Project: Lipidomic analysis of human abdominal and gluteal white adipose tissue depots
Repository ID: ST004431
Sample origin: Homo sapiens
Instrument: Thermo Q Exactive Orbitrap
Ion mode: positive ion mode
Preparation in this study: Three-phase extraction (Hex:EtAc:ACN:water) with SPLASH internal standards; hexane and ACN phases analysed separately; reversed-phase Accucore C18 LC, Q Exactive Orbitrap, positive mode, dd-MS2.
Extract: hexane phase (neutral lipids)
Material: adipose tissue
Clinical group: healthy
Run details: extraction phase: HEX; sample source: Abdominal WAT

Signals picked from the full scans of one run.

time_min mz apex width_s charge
0.32 328.0818 2.5e4 16 -
0.32 368.2646 2.4e4 13 -
0.37 331.3404 2.9e4 27 -
0.37 678.4791 2.9e4 16 -
0.37 322.8260 2.6e4 21 -
0.37 259.1327 2.5e4 16 -
0.41 418.3046 2.9e4 21 -
0.41 432.3325 2.7e4 19 -
0.41 628.4991 2.6e4 19 -
0.50 499.8460 2.6e4 19 -
0.55 552.3944 3.0e4 32 -
0.55 838.7490 2.9e4 16 -
0.55 287.2414 2.8e4 29 -
0.55 793.6752 2.7e4 19 -
0.55 640.5844 2.6e4 11 -
0.55 342.2641 2.5e4 21 -
0.59 484.3449 2.9e4 16 -
0.59 252.1168 2.7e4 32 -
0.63 304.1548 2.6e4 16 -
0.72 593.3782 1.2e5 21 -
0.72 659.7507 1.1e5 11 -
0.77 316.2121 9.4e5 11 -
0.77 520.3334 8.4e5 8 -
0.77 564.3596 5.1e5 8 -
0.77 608.3861 2.5e5 11 -
0.77 652.4128 2.1e5 13 -
0.81 261.1120 1.5e6 11 -
0.81 284.2070 1.4e6 8 -
0.81 328.2333 5.3e5 11 -
0.81 430.2654 3.6e5 11 -
0.81 284.1874 2.3e5 8 -
0.81 492.8848 1.6e5 11 -
0.81 286.2018 5.8e4 40 -
0.86 270.1915 1.4e6 8 -
0.86 342.2127 1.2e6 11 -
0.86 298.1864 9.8e5 11 -
0.86 386.2390 9.7e5 11 -
0.86 312.2020 8.2e5 8 -
0.86 273.1676 5.9e5 11 -
0.86 400.2548 3.1e5 8 -
0.86 372.2596 2.2e5 11 -
0.86 260.1860 1.7e5 11 -
0.86 257.1364 1.3e5 24 -
0.86 287.1477 1.1e5 19 -
0.86 306.2431 8.8e4 27 -
0.86 260.1498 6.7e4 11 -
0.90 268.2123 9.5e5 11 -
0.90 252.2174 8.1e5 8 -
0.90 299.1106 5.7e5 11 -
0.90 255.1575 4.4e5 16 -
0.90 309.2276 3.6e5 11 -
0.90 277.1286 2.6e5 8 -
0.90 293.1963 2.0e5 19 -
0.90 310.2229 1.0e5 14 -
0.90 267.1591 9.4e4 32 -
0.95 291.2534 2.5e5 16 -
0.95 368.2645 1.0e5 16 -
0.95 330.1915 7.6e4 16 -
0.95 577.5195 4.0e4 27 -
0.99 728.5165 1.4e6 11 1
0.99 260.2586 1.0e6 8 -
0.99 262.1288 9.4e5 8 -
0.99 772.5425 9.2e5 11 1
0.99 257.1288 7.6e5 8 -
0.99 816.5691 4.6e5 11 1
0.99 439.8164 2.7e5 16 -
0.99 474.3070 2.4e5 11 -
0.99 328.2121 2.4e5 11 -
0.99 299.1836 2.1e5 8 -
0.99 860.5953 2.0e5 19 1
0.99 279.0933 1.3e5 11 -
0.99 904.6221 1.2e5 19 -
0.99 251.1642 1.1e5 19 -
0.99 302.2332 8.9e4 24 -
0.99 255.9445 8.3e4 70 -
0.99 309.1683 7.8e4 16 -
0.99 316.2486 6.9e4 24 -
0.99 313.1640 5.3e4 19 -
0.99 360.2382 4.6e4 27 -
1.04 304.3001 1.1e6 11 1
1.04 284.3316 1.0e6 75 1
1.04 357.1474 8.0e5 11 -
1.04 319.2845 7.6e5 11 -
1.04 376.3062 7.4e5 11 1
1.04 371.1630 5.8e5 11 -
1.04 311.1855 4.7e5 11 -
1.04 326.1964 4.5e5 11 -
1.04 343.2956 4.3e5 8 -
1.04 460.2705 3.9e5 14 -
1.04 371.3271 3.8e5 11 -
1.04 468.3904 3.1e5 16 1
1.04 362.2884 3.1e5 11 -
1.04 354.2282 2.9e5 11 -
1.04 271.1891 2.5e5 14 -
1.04 329.0055 2.5e5 11 -
1.04 258.2793 2.5e5 8 -
1.04 356.2434 2.4e5 11 -
1.04 267.1235 2.3e5 11 -
1.04 343.1315 2.2e5 8 -
1.04 682.3640 2.2e5 11 -
1.04 417.8031 2.2e5 16 -
1.04 385.1787 2.2e5 11 -
1.04 327.3820 2.1e5 16 -
1.04 288.2536 2.1e5 13 -
1.04 477.0970 2.0e5 8 -
1.04 294.2641 2.0e5 8 -
1.04 469.3152 2.0e5 11 -
1.04 392.2650 1.9e5 19 -
1.04 592.3737 1.9e5 8 -
1.04 408.3690 1.9e5 16 -
1.04 336.3113 1.8e5 14 -
1.04 298.3471 1.8e5 24 -
1.04 337.2004 1.7e5 11 -
1.04 265.1804 1.7e5 37 -
1.04 460.2939 1.7e5 13 -
1.04 491.1127 1.7e5 8 -
1.04 255.1960 1.7e5 11 -
1.04 332.2795 1.7e5 11 -
1.04 253.2166 1.5e5 14 -
1.04 329.2800 1.5e5 11 -
1.04 341.2692 1.5e5 13 -
1.04 285.1330 1.3e5 11 -
1.04 370.2232 1.3e5 8 -
1.04 404.3375 1.2e5 11 -
1.04 416.2676 1.1e5 8 -
1.04 400.2702 1.1e5 19 -
1.04 323.1855 1.1e5 11 -
1.04 337.2355 9.8e4 30 -
1.04 919.8169 9.7e4 19 -
1.04 281.2112 9.4e4 16 -
1.04 344.2433 9.3e4 24 -
1.04 253.1436 8.9e4 22 -
1.04 340.2490 8.8e4 16 -
1.04 363.3106 8.7e4 8 -
1.04 513.4203 8.6e4 16 -
1.04 358.2955 8.0e4 19 -
1.04 275.2582 7.8e4 16 -
1.04 484.3459 7.6e4 19 -
1.04 270.2150 6.9e4 16 -
1.04 689.4933 6.8e4 24 -
1.04 297.2063 5.9e4 48 -
1.04 263.1646 5.1e4 54 -
1.08 330.3370 4.3e5 16 -
1.08 429.1221 1.4e5 8 -
1.08 318.1917 1.3e5 11 -
1.08 376.2703 1.0e5 19 -
1.08 257.1748 4.3e4 24 -
1.13 297.1700 7.3e4 24 -
1.17 298.2019 6.8e5 11 -
1.17 310.2018 4.9e5 11 -
1.17 293.1750 1.8e5 13 -
1.17 338.2329 1.8e5 11 -
1.17 326.2330 1.7e5 21 -
1.17 269.1751 9.2e4 27 -
1.17 274.2019 7.8e4 21 -
1.17 261.0929 3.5e4 16 -
1.22 328.1337 2.4e5 11 -
1.22 342.2280 2.4e5 11 -
1.22 370.2591 8.6e4 16 -
1.22 372.2386 8.1e4 19 -
1.22 314.2330 6.7e4 29 -
1.22 283.2269 5.5e4 168 -
1.22 280.8382 4.9e4 16 -
1.26 307.2484 6.8e4 13 -
1.26 279.1956 6.2e4 32 -
1.26 872.7714 3.8e4 19 -
1.26 286.8471 3.8e4 19 -
1.26 712.6091 3.4e4 13 -
1.31 283.1908 4.1e5 11 -
1.31 300.2173 1.9e5 11 -
1.31 325.2013 1.4e5 19 -
1.31 342.3005 5.9e4 126 -
1.35 323.2221 3.7e5 11 -
1.35 356.2436 3.2e5 13 -
1.35 299.1758 8.9e4 16 -
1.35 268.8648 6.4e4 72 -
1.35 391.2095 5.5e4 16 -
1.35 404.8394 3.9e4 48 -
1.35 353.8423 3.7e4 11 -
1.39 348.2382 1.3e6 16 -
1.39 309.2063 2.8e5 16 1
1.39 316.1544 2.1e5 11 -
1.39 284.8500 8.7e4 107 -
1.39 362.2541 4.4e4 88 -
1.44 598.4447 1.0e5 464 -
1.44 284.9082 8.0e4 136 -
1.44 280.8906 7.4e4 240 -
1.44 336.8521 5.9e4 70 -
1.44 340.8639 5.8e4 93 -
1.44 419.2479 5.1e4 70 -
1.44 514.4102 4.6e4 75 -
1.44 270.8619 4.0e4 37 -
1.44 476.8391 4.0e4 69 -
1.44 294.8675 3.8e4 56 -
1.44 642.5316 3.6e4 32 -
1.44 663.4542 3.5e4 64 -
1.44 342.2641 3.4e4 32 -
1.44 304.1546 3.3e4 21 -
1.44 287.1485 2.7e4 21 -
1.48 337.2374 4.2e5 11 -
